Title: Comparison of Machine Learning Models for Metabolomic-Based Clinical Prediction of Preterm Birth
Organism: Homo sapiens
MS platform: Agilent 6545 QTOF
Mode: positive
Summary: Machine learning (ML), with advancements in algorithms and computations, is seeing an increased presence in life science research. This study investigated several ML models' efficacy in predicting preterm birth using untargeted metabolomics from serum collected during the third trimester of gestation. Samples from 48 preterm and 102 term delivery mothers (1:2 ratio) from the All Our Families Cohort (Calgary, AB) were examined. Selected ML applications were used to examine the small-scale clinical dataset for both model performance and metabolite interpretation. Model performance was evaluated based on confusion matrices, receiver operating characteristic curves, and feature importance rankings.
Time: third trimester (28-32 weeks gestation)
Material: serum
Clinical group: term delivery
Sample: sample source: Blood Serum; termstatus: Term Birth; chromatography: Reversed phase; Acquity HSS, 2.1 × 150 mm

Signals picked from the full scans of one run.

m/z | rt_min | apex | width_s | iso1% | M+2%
219.135 | 7.58 | 4.7e2 | 23 | - | -
87.924 | 7.58 | 3.8e2 | 29 | - | -
484.292 | 7.59 | 1.3e3 | 10 | - | -
572.344 | 7.59 | 6.1e2 | 11 | - | -
396.742 | 7.59 | 4.4e2 | 9 | - | -
437.788 | 7.59 | 4.3e2 | 9 | - | -
415.775 | 7.59 | 4.2e2 | 9 | - | -
769.489 | 7.59 | 4.1e2 | 8 | - | -
158.154 | 7.59 | 1.3e3 | 3 | - | -
199.132 | 7.60 | 5.2e2 | 4 | - | -
239.125 | 7.60 | 1.6e3 | 4 | - | -
302.214 | 7.60 | 1.3e3 | 3 | - | -
81.520 | 7.60 | 8.2e2 | 25 | - | -
239.162 | 7.60 | 4.6e2 | 4 | - | -
148.562 | 7.61 | 4.9e2 | 5 | - | -
593.385 | 7.61 | 4.6e2 | 12 | - | -
525.840 | 7.61 | 4.2e2 | 7 | - | -
69.495 | 7.61 | 3.7e2 | 7 | - | -
301.140 | 7.62 | 1.4e3 | 3 | - | -
374.227 | 7.63 | 6.1e2 | 12 | - | -
491.281 | 7.63 | 4.7e2 | 15 | - | -
297.167 | 7.64 | 4.7e2 | 13 | - | -
286.143 | 7.65 | 1.1e3 | 4 | - | -
549.355 | 7.65 | 4.6e2 | 7 | - | -
500.378 | 7.65 | 4.5e2 | 8 | - | -
249.110 | 7.65 | 4.3e2 | 4 | - | -
247.177 | 7.65 | 3.8e2 | 2 | - | -
158.002 | 7.65 | 3.8e2 | 14 | - | -
122.097 | 7.66 | 4.0e2 | 10 | - | -
425.243 | 7.66 | 3.8e2 | 7 | - | -
469.270 | 7.66 | 3.8e2 | 5 | - | -
225.128 | 7.67 | 5.5e2 | 7 | - | -
267.156 | 7.67 | 4.1e2 | 10 | - | -
277.141 | 7.68 | 6.3e2 | 5 | - | -
315.215 | 7.69 | 1.4e3 | 7 | 17 | -
295.188 | 7.69 | 3.8e2 | 5 | - | -
203.104 | 7.70 | 1.1e3 | 3 | - | -
206.118 | 7.70 | 8.5e2 | 4 | - | -
211.169 | 7.70 | 3.9e2 | 6 | - | -
548.339 | 7.71 | 8.8e2 | 6 | - | -
288.645 | 7.71 | 5.3e2 | 7 | - | -
181.123 | 7.71 | 5.0e2 | 4 | - | -
253.141 | 7.71 | 5.6e2 | 7 | - | -
343.295 | 7.71 | 4.8e2 | 3 | - | -
519.293 | 7.72 | 6.8e2 | 4 | - | -
541.273 | 7.72 | 5.6e2 | 3 | - | -
279.156 | 7.73 | 1.3e3 | 5 | - | -
237.146 | 7.73 | 9.0e2 | 4 | - | -
185.154 | 7.73 | 5.3e2 | 3 | - | -
208.134 | 7.74 | 8.6e2 | 4 | - | -
333.164 | 7.74 | 6.0e2 | 6 | - | -
297.130 | 7.74 | 4.7e2 | 3 | - | -
133.575 | 7.74 | 3.7e2 | 8 | - | -
289.201 | 7.75 | 2.1e3 | 3 | - | -
271.190 | 7.75 | 2.0e3 | 4 | 17 | -
184.591 | 7.75 | 7.7e2 | 3 | - | -
90.008 | 7.75 | 7.4e2 | 57 | - | -
213.128 | 7.75 | 6.4e2 | 4 | - | -
321.145 | 7.75 | 4.1e2 | 2 | - | -
261.145 | 7.75 | 3.8e2 | 6 | - | -
180.101 | 7.76 | 4.9e2 | 3 | - | -
247.130 | 7.77 | 4.8e2 | 7 | - | -
255.167 | 7.79 | 9.5e2 | 4 | - | -
307.151 | 7.80 | 4.3e2 | 5 | - | -
316.188 | 7.80 | 3.7e2 | 3 | - | -
263.161 | 7.80 | 2.4e3 | 8 | 19 | -
88.509 | 7.80 | 4.2e2 | 26 | - | -
172.169 | 7.83 | 8.0e2 | 4 | - | -
405.187 | 7.83 | 7.5e2 | 4 | - | -
281.172 | 7.83 | 6.8e2 | 10 | - | -
242.284 | 7.83 | 5.7e2 | 3 | - | -
214.253 | 7.84 | 7.4e2 | 6 | - | -
209.114 | 7.84 | 3.7e2 | 9 | - | -
391.207 | 7.85 | 3.7e2 | 3 | - | -
230.248 | 7.85 | 2.2e3 | 6 | - | -
253.177 | 7.85 | 2.0e3 | 4 | - | -
180.136 | 7.85 | 1.4e3 | 4 | - | -
483.255 | 7.86 | 1.2e3 | 4 | 24 | -
251.125 | 7.86 | 5.8e2 | 5 | - | -
250.113 | 7.86 | 3.9e2 | 3 | - | -
461.272 | 7.86 | 3.9e2 | 3 | - | -
335.182 | 7.86 | 3.9e2 | 6 | - | -
109.100 | 7.87 | 5.8e2 | 4 | - | -
247.166 | 7.87 | 4.1e2 | 4 | - | -
398.309 | 7.87 | 3.8e2 | 9 | - | -
411.198 | 7.88 | 9.0e2 | 4 | - | -
431.260 | 7.89 | 1.0e3 | 6 | - | -
601.365 | 7.89 | 6.1e2 | 10 | 56 | -
623.390 | 7.89 | 6.0e2 | 12 | - | -
557.840 | 7.89 | 4.4e2 | 11 | - | -
231.252 | 7.89 | 4.2e2 | 4 | - | -
340.284 | 7.89 | 4.0e2 | 5 | - | -
413.136 | 7.90 | 6.5e2 | 8 | - | -
579.364 | 7.90 | 9.6e2 | 11 | - | -
262.177 | 7.90 | 6.3e2 | 4 | - | -
442.336 | 7.90 | 6.0e2 | 12 | - | -
447.290 | 7.91 | 2.4e3 | 11 | 24 | -
359.240 | 7.91 | 2.3e3 | 9 | 19 | -
535.339 | 7.91 | 1.4e3 | 11 | 29 | -
503.318 | 7.91 | 1.0e3 | 7 | - | -
295.187 | 7.91 | 4.4e2 | 6 | - | -
295.151 | 7.91 | 6.6e2 | 5 | - | -
513.815 | 7.91 | 5.3e2 | 11 | - | -
486.362 | 7.91 | 4.6e2 | 11 | - | -
579.853 | 7.91 | 4.0e2 | 9 | - | -
576.875 | 7.91 | 3.9e2 | 4 | - | -
101.949 | 7.92 | 9.1e2 | 54 | - | -
279.192 | 7.92 | 4.6e2 | 13 | - | -
530.388 | 7.92 | 3.8e2 | 9 | - | -
491.314 | 7.92 | 2.0e3 | 11 | 20 | -
535.828 | 7.92 | 6.0e2 | 9 | - | -
513.313 | 7.93 | 1.1e3 | 10 | - | -
557.339 | 7.93 | 8.0e2 | 11 | - | -
491.802 | 7.93 | 6.3e2 | 11 | - | -
466.809 | 7.94 | 4.4e2 | 9 | - | -
291.156 | 7.94 | 4.0e2 | 12 | - | -
315.213 | 7.94 | 1.3e3 | 5 | - | -
510.836 | 7.94 | 4.9e2 | 11 | - | -
90.976 | 7.94 | 3.7e2 | 34 | - | -
219.047 | 7.95 | 1.5e3 | 5 | - | -
239.162 | 7.95 | 1.3e3 | 4 | - | -
238.021 | 7.95 | 1.2e3 | 2 | - | -
258.534 | 7.95 | 1.2e3 | 2 | 33 | -
150.016 | 7.95 | 1.1e3 | 4 | - | -
469.287 | 7.95 | 1.1e3 | 10 | 51 | -
236.073 | 7.95 | 7.2e2 | 5 | - | -
158.519 | 7.95 | 5.9e2 | 5 | - | -
339.177 | 7.95 | 4.4e2 | 7 | - | -
157.500 | 7.95 | 4.4e2 | 3 | - | -
554.861 | 7.95 | 4.0e2 | 8 | - | -
302.999 | 7.95 | 9.0e2 | 3 | - | -
180.963 | 7.95 | 7.6e2 | 4 | - | -
459.069 | 7.95 | 7.2e2 | 3 | - | -
404.269 | 7.95 | 6.3e2 | 12 | - | -
162.039 | 7.95 | 5.7e2 | 4 | - | -
633.253 | 7.95 | 5.2e2 | 3 | - | -
175.024 | 7.95 | 4.7e2 | 3 | - | -
179.014 | 7.96 | 8.5e2 | 3 | - | -
129.001 | 7.96 | 6.4e2 | 4 | - | -
150.513 | 7.96 | 5.1e2 | 4 | - | -
158.002 | 7.96 | 4.6e2 | 10 | - | -
488.822 | 7.96 | 4.3e2 | 9 | - | -
170.529 | 7.96 | 1.2e3 | 4 | - | -
321.166 | 7.97 | 5.4e2 | 5 | - | -
171.027 | 7.97 | 5.1e2 | 3 | - | -
385.221 | 7.98 | 1.3e3 | 4 | - | -
367.211 | 7.98 | 9.0e2 | 4 | - | -
212.089 | 7.98 | 7.0e2 | 3 | - | -
225.195 | 7.98 | 4.3e2 | 3 | - | -
172.169 | 7.99 | 1.1e3 | 4 | - | -
131.929 | 7.99 | 6.2e2 | 86 | - | -
301.252 | 7.99 | 5.2e2 | 3 | - | -
369.187 | 7.99 | 4.9e2 | 7 | - | -
425.261 | 8.00 | 8.5e2 | 10 | 46 | -
223.166 | 8.01 | 3.8e2 | 4 | - | -
277.141 | 8.02 | 8.7e2 | 8 | - | -
447.775 | 8.02 | 4.8e2 | 10 | - | -
88.509 | 8.03 | 4.5e2 | 21 | - | -
177.007 | 8.03 | 3.8e2 | 27 | - | -
221.151 | 8.04 | 2.2e3 | 8 | 16 | -
385.138 | 8.05 | 5.9e2 | 4 | - | -
247.130 | 8.05 | 1.1e3 | 4 | - | -
223.130 | 8.05 | 9.3e2 | 5 | - | -
147.031 | 8.06 | 7.1e2 | 124 | - | -
225.148 | 8.06 | 6.7e2 | 3 | - | -
249.146 | 8.07 | 1.8e3 | 11 | - | -
505.297 | 8.07 | 4.5e2 | 8 | - | -
275.184 | 8.07 | 4.3e2 | 2 | - | -
209.153 | 8.07 | 4.0e2 | 5 | - | -
381.234 | 8.07 | 3.6e2 | 8 | - | -
261.110 | 8.09 | 3.7e2 | 5 | - | -
461.271 | 8.11 | 6.9e2 | 9 | - | -
212.088 | 8.11 | 4.2e2 | 3 | - | -
385.221 | 8.11 | 4.6e2 | 3 | - | -
417.245 | 8.12 | 8.1e2 | 7 | - | -
178.123 | 8.12 | 4.0e2 | 4 | - | -
425.214 | 8.13 | 1.6e3 | 4 | 20 | -
265.104 | 8.13 | 4.7e2 | 4 | - | -
96.960 | 8.13 | 8.5e2 | 116 | - | -
255.156 | 8.14 | 2.4e3 | 4 | - | -
84.959 | 8.15 | 1.4e3 | 135 | - | -
325.161 | 8.16 | 4.0e2 | 12 | - | -
369.224 | 8.17 | 2.2e3 | 3 | 21 | -
112.956 | 8.17 | 4.9e2 | 128 | - | -
307.151 | 8.17 | 3.7e2 | 2 | - | -
305.172 | 8.18 | 5.1e2 | 13 | - | -
373.219 | 8.18 | 6.9e2 | 5 | - | -
401.250 | 8.18 | 4.0e2 | 6 | - | -
299.182 | 8.19 | 9.4e2 | 4 | - | -
142.976 | 8.19 | 7.8e2 | 55 | - | -
450.320 | 8.20 | 8.0e2 | 3 | - | -
414.299 | 8.20 | 7.5e2 | 4 | - | -
432.309 | 8.20 | 6.1e2 | 3 | - | -
302.305 | 8.21 | 2.4e3 | 4 | 21 | -
472.302 | 8.21 | 1.1e3 | 4 | 28 | -
606.382 | 8.21 | 7.3e2 | 6 | - | -
285.066 | 8.21 | 4.8e2 | 4 | - | -
608.373 | 8.22 | 5.4e2 | 11 | - | -
223.167 | 8.22 | 4.6e2 | 12 | - | -
305.208 | 8.22 | 4.2e2 | 5 | - | -
298.170 | 8.22 | 3.9e2 | 3 | - | -
299.146 | 8.22 | 8.8e2 | 4 | - | -
219.135 | 8.23 | 9.6e2 | 5 | - | -
558.419 | 8.23 | 4.6e2 | 6 | - | -
630.386 | 8.23 | 4.2e2 | 11 | - | -
564.378 | 8.24 | 9.1e2 | 7 | - | -
608.874 | 8.24 | 3.9e2 | 9 | - | -
586.862 | 8.24 | 3.9e2 | 11 | - | -
213.148 | 8.24 | 9.0e2 | 3 | - | -
275.122 | 8.24 | 6.3e2 | 4 | - | -
258.279 | 8.24 | 4.0e2 | 4 | - | -
253.140 | 8.25 | 1.1e3 | 3 | - | -
155.570 | 8.25 | 8.7e2 | 3 | - | -
405.188 | 8.26 | 1.0e3 | 4 | - | -
176.142 | 8.26 | 4.4e2 | 3 | - | -
343.208 | 8.26 | 4.0e2 | 6 | - | -
387.179 | 8.26 | 1.4e3 | 4 | 26 | -
404.205 | 8.26 | 1.0e3 | 3 | - | -
425.135 | 8.26 | 1.0e3 | 4 | - | -
160.957 | 8.27 | 8.2e2 | 122 | - | -
586.360 | 8.27 | 6.5e2 | 10 | - | -
542.334 | 8.28 | 8.9e2 | 10 | - | -
291.205 | 8.28 | 7.6e2 | 3 | - | -
396.240 | 8.28 | 5.2e2 | 14 | - | -
564.347 | 8.28 | 7.8e2 | 11 | 62 | -
269.208 | 8.28 | 3.8e2 | 3 | - | -
307.151 | 8.29 | 3.7e2 | 6 | - | -
224.604 | 8.29 | 4.6e2 | 3 | - | -
171.086 | 8.29 | 4.6e2 | 4 | - | -
341.163 | 8.29 | 4.5e2 | 3 | - | -
191.599 | 8.30 | 9.1e2 | 4 | - | -
347.180 | 8.30 | 5.7e2 | 4 | - | -
303.216 | 8.31 | 2.1e3 | 3 | - | -
374.226 | 8.31 | 5.0e2 | 16 | - | -
520.822 | 8.31 | 4.9e2 | 11 | - | -
418.252 | 8.31 | 4.8e2 | 16 | - | -
295.151 | 8.31 | 4.0e2 | 15 | - | -
335.182 | 8.31 | 5.3e2 | 9 | - | -
542.836 | 8.31 | 5.1e2 | 13 | - | -
253.178 | 8.32 | 6.9e2 | 9 | - | -
561.868 | 8.32 | 3.8e2 | 6 | - | -
520.321 | 8.32 | 8.4e2 | 11 | - | -
498.307 | 8.33 | 8.9e2 | 10 | - | -
280.189 | 8.34 | 8.3e2 | 5 | - | -
498.810 | 8.35 | 4.7e2 | 8 | - | -
412.320 | 8.35 | 5.7e2 | 4 | - | -
254.120 | 8.36 | 1.3e3 | 4 | 22 | -
311.146 | 8.36 | 7.8e2 | 8 | - | -
279.192 | 8.37 | 1.1e3 | 9 | - | -
263.161 | 8.38 | 1.7e3 | 4 | 19 | -
224.604 | 8.38 | 1.5e3 | 4 | 31 | -
232.590 | 8.38 | 8.9e2 | 4 | 32 | -
681.437 | 8.38 | 7.2e2 | 12 | - | -
255.157 | 8.38 | 5.8e2 | 6 | - | -
637.411 | 8.38 | 1.0e3 | 12 | - | -
453.179 | 8.38 | 8.2e2 | 3 | - | -
476.184 | 8.38 | 6.6e2 | 3 | - | -
388.201 | 8.38 | 4.8e2 | 2 | - | -
208.065 | 8.38 | 4.0e2 | 3 | - | -
588.430 | 8.38 | 3.9e2 | 10 | - | -
265.177 | 8.38 | 3.9e2 | 7 | - | -
476.796 | 8.38 | 3.6e2 | 9 | - | -
407.182 | 8.39 | 2.2e3 | 3 | 19 | -
178.581 | 8.39 | 1.2e3 | 4 | 22 | -
414.285 | 8.39 | 6.9e2 | 2 | - | -
175.111 | 8.39 | 6.4e2 | 3 | - | -
459.195 | 8.39 | 4.8e2 | 3 | - | -
212.078 | 8.39 | 3.9e2 | 3 | - | -
183.174 | 8.39 | 3.8e2 | 4 | - | -
339.153 | 8.39 | 1.4e3 | 3 | - | -
262.143 | 8.39 | 1.1e3 | 4 | - | -
374.163 | 8.39 | 1.1e3 | 4 | - | -
221.117 | 8.39 | 8.6e2 | 3 | - | -
199.094 | 8.39 | 6.7e2 | 4 | - | -
233.591 | 8.39 | 5.6e2 | 3 | - | -
333.166 | 8.39 | 4.2e2 | 3 | - | -
390.135 | 8.39 | 4.1e2 | 3 | - | -
275.161 | 8.40 | 1.2e3 | 11 | - | -
450.320 | 8.40 | 4.5e2 | 3 | - | -
123.116 | 8.40 | 4.4e2 | 4 | - | -
594.389 | 8.40 | 4.4e2 | 11 | - | -
161.096 | 8.40 | 3.7e2 | 3 | - | -
531.218 | 8.40 | 1.3e3 | 3 | 32 | -
367.171 | 8.40 | 1.2e3 | 4 | - | -
476.295 | 8.40 | 7.4e2 | 10 | - | -
463.231 | 8.40 | 6.3e2 | 3 | - | -
208.099 | 8.40 | 5.6e2 | 4 | - | -
172.052 | 8.40 | 5.1e2 | 3 | - | -
57.069 | 8.40 | 4.3e2 | 3 | - | -
187.586 | 8.40 | 4.1e2 | 3 | - | -
159.525 | 8.40 | 3.7e2 | 2 | - | -
269.172 | 8.41 | 9.3e2 | 5 | - | -
347.182 | 8.41 | 6.1e2 | 5 | - | -
151.538 | 8.42 | 2.3e3 | 4 | 18 | -
467.166 | 8.42 | 1.1e3 | 3 | 31 | -
307.048 | 8.42 | 9.9e2 | 4 | - | -
325.161 | 8.42 | 5.6e2 | 4 | - | -
233.153 | 8.42 | 6.1e2 | 5 | - | -
309.166 | 8.42 | 4.3e2 | 8 | - | -
137.523 | 8.42 | 3.9e2 | 3 | - | -
549.359 | 8.43 | 2.2e3 | 11 | 27 | -
593.385 | 8.43 | 1.5e3 | 13 | - | -
224.100 | 8.43 | 4.1e2 | 2 | - | -
231.136 | 8.43 | 4.0e2 | 3 | - | -
544.404 | 8.43 | 5.7e2 | 11 | - | -
379.209 | 8.43 | 4.6e2 | 2 | - | -
88.509 | 8.43 | 3.9e2 | 20 | - | -
251.127 | 8.44 | 9.8e2 | 4 | - | -
209.117 | 8.44 | 6.2e2 | 4 | - | -
174.559 | 8.44 | 4.0e2 | 3 | - | -
255.099 | 8.45 | 7.2e2 | 3 | - | -
500.378 | 8.45 | 7.1e2 | 11 | - | -
437.192 | 8.46 | 1.7e3 | 3 | 31 | -
454.282 | 8.46 | 6.1e2 | 11 | - | -
281.172 | 8.47 | 4.4e2 | 15 | - | -
506.337 | 8.47 | 7.3e2 | 12 | - | -
417.247 | 8.48 | 3.7e2 | 3 | - | -
439.229 | 8.48 | 1.5e3 | 5 | 20 | -
261.146 | 8.49 | 3.9e2 | 5 | - | -
219.174 | 8.49 | 5.3e2 | 4 | - | -
333.203 | 8.50 | 1.4e3 | 4 | 25 | -
445.198 | 8.50 | 6.9e2 | 9 | - | -
489.302 | 8.51 | 7.5e2 | 6 | - | -
561.359 | 8.51 | 7.7e2 | 8 | - | -
363.177 | 8.52 | 1.3e3 | 3 | - | -
339.177 | 8.53 | 1.2e3 | 5 | - | -
456.352 | 8.53 | 8.8e2 | 9 | - | -
231.136 | 8.53 | 1.2e3 | 4 | - | -
277.140 | 8.53 | 4.4e2 | 4 | - | -
335.218 | 8.54 | 5.5e2 | 6 | - | -
68.495 | 8.54 | 3.8e2 | 11 | - | -
121.088 | 8.55 | 6.2e2 | 3 | - | -
432.268 | 8.55 | 4.2e2 | 12 | - | -
90.976 | 8.55 | 3.7e2 | 15 | - | -
269.208 | 8.56 | 8.6e2 | 3 | - | -
491.299 | 8.56 | 6.8e2 | 12 | - | -
128.951 | 8.56 | 1.8e3 | 134 | - | -
305.208 | 8.56 | 1.7e3 | 9 | - | -
495.127 | 8.57 | 5.2e2 | 8 | - | -
418.285 | 8.58 | 8.0e2 | 9 | - | -
412.325 | 8.58 | 5.5e2 | 13 | - | -
563.338 | 8.58 | 4.7e2 | 9 | - | -
513.313 | 8.58 | 4.1e2 | 9 | - | -
186.185 | 8.58 | 6.3e2 | 7 | - | -
489.110 | 8.58 | 4.1e2 | 8 | - | -
335.182 | 8.58 | 3.9e2 | 13 | - | -
473.145 | 8.59 | 2.1e3 | 8 | 18 | -
265.572 | 8.59 | 5.9e2 | 7 | - | -
615.380 | 8.59 | 5.3e2 | 11 | 73 | -
249.146 | 8.59 | 3.9e2 | 4 | - | -
453.167 | 8.59 | 4.4e2 | 4 | - | -
415.210 | 8.60 | 8.1e2 | 3 | - | -
451.163 | 8.61 | 1.7e3 | 8 | - | -
347.182 | 8.62 | 4.0e2 | 3 | - | -
61.007 | 8.63 | 7.6e2 | 22 | - | -
306.209 | 8.64 | 5.5e2 | 9 | - | -
593.369 | 8.64 | 5.4e2 | 6 | 78 | -
519.313 | 8.64 | 5.0e2 | 10 | - | -
350.986 | 8.65 | 1.3e3 | 5 | - | -
469.287 | 8.65 | 8.3e2 | 10 | - | -
329.005 | 8.65 | 6.1e2 | 5 | - | -
327.007 | 8.65 | 5.7e2 | 7 | - | -
571.354 | 8.65 | 5.6e2 | 11 | - | -
98.984 | 8.65 | 5.2e2 | 6 | - | -
466.809 | 8.65 | 5.1e2 | 11 | - | -
348.989 | 8.65 | 1.4e3 | 5 | - | -
352.983 | 8.65 | 4.0e2 | 4 | - | -
200.094 | 8.65 | 3.7e2 | 15 | - | -
447.273 | 8.66 | 9.5e2 | 13 | - | -
239.125 | 8.66 | 7.0e2 | 3 | - | -
289.177 | 8.66 | 4.6e2 | 3 | - | -
417.225 | 8.66 | 3.8e2 | 3 | - | -
444.796 | 8.67 | 4.4e2 | 12 | - | -
339.213 | 8.68 | 4.0e2 | 4 | - | -
221.151 | 8.68 | 1.9e3 | 10 | - | -
469.789 | 8.68 | 4.4e2 | 9 | - | -
255.195 | 8.68 | 4.3e2 | 8 | - | -
345.202 | 8.69 | 6.3e2 | 4 | - | -
269.172 | 8.69 | 4.3e2 | 3 | - | -
164.078 | 8.69 | 6.5e2 | 3 | - | -
257.174 | 8.70 | 9.8e2 | 4 | - | -
271.190 | 8.70 | 9.6e2 | 4 | - | -
327.156 | 8.70 | 6.1e2 | 4 | - | -
447.775 | 8.70 | 4.2e2 | 13 | - | -
184.591 | 8.70 | 8.5e2 | 4 | - | -
549.343 | 8.70 | 5.8e2 | 8 | 63 | -
301.252 | 8.70 | 5.6e2 | 3 | - | -
333.202 | 8.70 | 4.1e2 | 7 | - | -
517.276 | 8.71 | 1.2e3 | 3 | 32 | -
425.260 | 8.71 | 1.1e3 | 13 | 43 | -
258.279 | 8.71 | 5.5e2 | 7 | - | -
267.124 | 8.71 | 4.6e2 | 4 | - | -
527.328 | 8.71 | 5.3e2 | 14 | - | -
200.106 | 8.72 | 1.0e3 | 4 | - | -
422.783 | 8.72 | 4.6e2 | 16 | - | -
304.299 | 8.73 | 8.1e2 | 4 | - | -
324.216 | 8.73 | 5.4e2 | 3 | - | -
475.286 | 8.73 | 5.1e2 | 9 | - | -
664.422 | 8.73 | 4.9e2 | 6 | - | -
235.166 | 8.74 | 7.5e2 | 4 | - | -
